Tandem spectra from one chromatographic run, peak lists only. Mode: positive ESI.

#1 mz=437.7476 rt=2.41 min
113.0761 153
127.0885 783
130.0881 141
155.0841 999
217.0758 139
223.1116 176
244.9215 208
252.1327 189
298.9052 145
305.8751 168
308.3828 170
326.6586 147
332.8711 151
390.3542 143

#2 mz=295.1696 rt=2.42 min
94.0462 473
119.0505 598
129.1003 395
136.0775 682
137.0522 652
137.0815 999
188.9762 610
208.0753 467
208.9288 461
215.8911 437
239.9403 413
242.9113 419
260.9011 407
261.9035 419

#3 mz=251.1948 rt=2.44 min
99.9871 522
101.9951 320
110.0742 405
116.9298 347
129.1047 999
158.9312 486
164.9024 315
173.9274 324
201.9376 315
212.9552 347
216.9358 347
225.1785 329
228.9601 356
234.9451 747

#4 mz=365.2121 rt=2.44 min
129.1035 533
159.1128 452
171.0800 322
227.1048 385
244.1698 999
245.8817 322
252.9092 322
277.9198 345
290.9046 408
300.0624 331
300.8925 345
301.8911 358
305.2594 322
323.8769 331

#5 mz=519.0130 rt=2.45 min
345.0168 598
386.4712 651
395.4702 642
403.4179 633
404.4947 624
424.4880 606
433.7267 651
451.4964 999
458.2442 669
460.0907 642
468.6853 642
472.8516 830
507.5127 749
507.9996 651

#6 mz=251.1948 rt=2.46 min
129.1033 999
147.1122 427
155.9247 278
165.0634 297
182.9368 313
186.9245 416
198.9274 579
200.1345 324
200.9501 294
209.9553 393
218.0857 286
230.9328 458
234.9498 801
236.9548 389

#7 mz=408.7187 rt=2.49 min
189.0960 454
212.1399 390
214.9215 527
226.1156 522
253.7422 394
255.9121 321
256.1337 999
273.1577 458
292.9086 486
316.1089 348
326.6877 591
352.8817 376
353.8597 367
370.8872 500

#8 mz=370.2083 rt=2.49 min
110.0617 560
129.1024 779
130.0858 689
159.1156 855
169.0996 999
184.0676 605
225.8958 583
244.1715 779
283.1029 568
294.1963 605
315.1084 659
331.1233 659
355.0962 560
360.3849 560

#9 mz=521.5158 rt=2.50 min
228.1357 606
344.1634 606
349.8950 616
369.8346 580
377.9814 642
419.8102 606
419.9896 767
424.4716 580
425.8381 616
451.5022 589
495.2429 642
498.5009 598
498.5177 758
507.5143 999

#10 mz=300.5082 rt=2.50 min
112.0857 402
129.0718 419
129.1064 553
141.1196 424
147.1145 999
185.9109 402
212.9192 430
229.0836 396
257.0946 469
260.9133 486
267.1147 419
269.1473 675
280.9119 547
296.0391 430

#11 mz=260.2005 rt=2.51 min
99.9572 313
115.0575 581
130.0640 322
142.9909 345
147.9284 313
159.0901 477
170.0657 636
200.9299 459
216.9278 386
218.9408 722
230.9308 749
231.9420 309
236.9502 999
254.9603 549

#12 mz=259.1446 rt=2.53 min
129.1037 493
130.0633 343
130.0897 352
132.0835 936
142.0647 313
159.0923 999
170.0618 918
200.9283 334
218.9388 271
234.9423 274
236.9483 879
244.1713 409
252.9509 313
254.9589 373

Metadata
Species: Homo sapiens
Instrument: maXis
This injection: clinical group: cystic fibrosis; method: Bruker maXis qTOF, positive mode, LC-MS/MS; material: sputum; extract: ethyl acetate then methanol
Data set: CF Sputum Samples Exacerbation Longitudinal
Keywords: cystic fibrosis, sputum
